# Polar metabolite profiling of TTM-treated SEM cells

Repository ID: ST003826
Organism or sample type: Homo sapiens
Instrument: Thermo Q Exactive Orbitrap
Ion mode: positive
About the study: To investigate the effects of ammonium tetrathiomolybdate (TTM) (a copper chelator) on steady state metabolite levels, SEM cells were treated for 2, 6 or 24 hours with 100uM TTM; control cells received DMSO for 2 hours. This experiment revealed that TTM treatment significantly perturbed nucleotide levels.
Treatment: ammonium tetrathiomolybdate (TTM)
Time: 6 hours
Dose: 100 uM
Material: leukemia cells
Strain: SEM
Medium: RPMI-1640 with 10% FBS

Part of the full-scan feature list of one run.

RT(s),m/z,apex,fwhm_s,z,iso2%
628,210.101,1.4e5,29,-,-
628,356.099,1.3e5,19,-,-
628,301.104,9.5e4,13,-,-
629,243.027,1.2e5,10,-,-
629,484.131,1.1e5,23,-,-
629,190.050,1.0e5,15,-,-
629,498.147,1.0e5,15,-,-
630,431.081,1.7e5,16,-,-
630,323.118,1.3e5,46,-,-
630,464.141,1.1e5,17,-,-
631,335.074,6.6e5,10,-,-
631,316.114,2.6e5,34,-,-
631,146.045,1.6e5,20,-,-
631,357.057,1.1e5,5,-,-
632,365.120,2.9e5,54,-,-
632,198.040,2.7e5,24,-,-
632,150.998,1.9e5,15,-,-
632,309.102,1.8e5,46,-,-
632,172.025,1.8e5,10,-,-
632,419.131,1.6e5,27,-,-
632,297.193,1.4e5,54,-,-
632,386.109,1.4e5,49,-,-
632,301.054,1.2e5,14,-,-
632,401.071,1.1e5,10,-,-
634,136.022,1.2e5,27,-,-
634,347.060,1.1e5,10,-,-
635,295.125,3.2e5,14,-,-
635,276.091,1.3e5,23,-,-
635,389.072,1.1e5,15,-,-
636,172.061,7.9e5,16,-,-
636,213.124,2.4e5,53,-,-
636,201.051,2.1e5,30,-,-
636,117.066,1.5e5,30,-,-
636,128.144,1.4e5,45,-,-
637,267.091,3.1e5,54,-,-
637,223.076,3.0e5,17,-,-
637,303.083,2.0e5,65,-,-
637,395.130,1.6e5,80,-,-
637,275.038,1.6e5,14,-,-
637,240.051,1.4e5,23,-,-
637,86.060,1.3e5,44,-,-
637,208.046,1.2e5,9,-,-
637,419.082,1.2e5,16,-,-
637,114.116,1.0e5,19,-,-
638,246.061,7.1e5,35,-,-
638,447.069,5.9e5,10,-,-
638,326.109,5.7e5,53,-,-
638,691.071,2.3e5,14,-,-
638,254.067,1.9e5,42,-,-
638,386.130,1.8e5,52,-,-
638,109.102,1.1e5,12,-,-
638,273.109,1.1e5,32,-,-
638,170.058,1.1e5,8,-,-
639,296.098,9.2e5,74,-,-
639,438.126,3.7e5,65,-,-
639,270.062,2.8e5,58,-,-
639,264.048,1.2e5,12,-,-
641,248.077,9.9e5,41,-,-
641,350.109,8.1e5,50,-,-
641,342.083,3.3e5,52,-,-
641,324.060,2.9e5,14,-,-
641,545.962,1.7e5,21,-,-
641,448.365,9.2e4,12,-,-
641,219.098,9.2e4,8,-,-
642,222.061,7.4e5,31,-,-
642,589.012,6.3e5,17,1,-
642,412.110,5.1e5,30,-,-
642,192.051,4.2e5,25,-,-
642,273.038,3.7e5,18,-,-
642,547.001,2.2e5,17,-,-
642,279.083,1.8e5,46,-,-
642,159.150,1.6e5,54,-,-
642,767.022,1.6e5,8,-,-
642,114.055,1.4e5,32,-,-
642,263.055,1.3e5,28,-,-
643,710.038,5.6e5,10,1,-
643,318.094,5.1e5,16,-,-
643,567.971,3.7e5,18,-,-
643,377.072,1.7e5,46,-,-
643,551.955,1.6e5,13,-,-
643,361.077,1.5e5,52,-,-
643,486.147,1.1e5,9,-,-
643,589.953,1.1e5,13,-,-
644,234.061,5.4e5,41,-,-
644,407.131,1.3e5,28,-,-
644,87.092,1.2e5,12,-,-
644,256.082,1.2e5,20,-,-
645,553.063,1.8e5,17,-,-
645,354.140,1.4e5,41,-,-
645,97.992,1.3e5,16,-,-
645,482.151,1.2e5,7,-,-
646,351.104,3.7e5,30,-,-
646,153.066,2.2e5,53,-,-
646,307.114,1.8e5,51,-,-
646,379.136,1.3e5,15,-,-
646,492.137,1.2e5,23,-,-
647,294.119,5.3e5,39,-,-
647,440.141,4.1e5,31,-,-
647,346.125,1.2e5,8,-,-
649,746.101,2.9e5,15,-,-
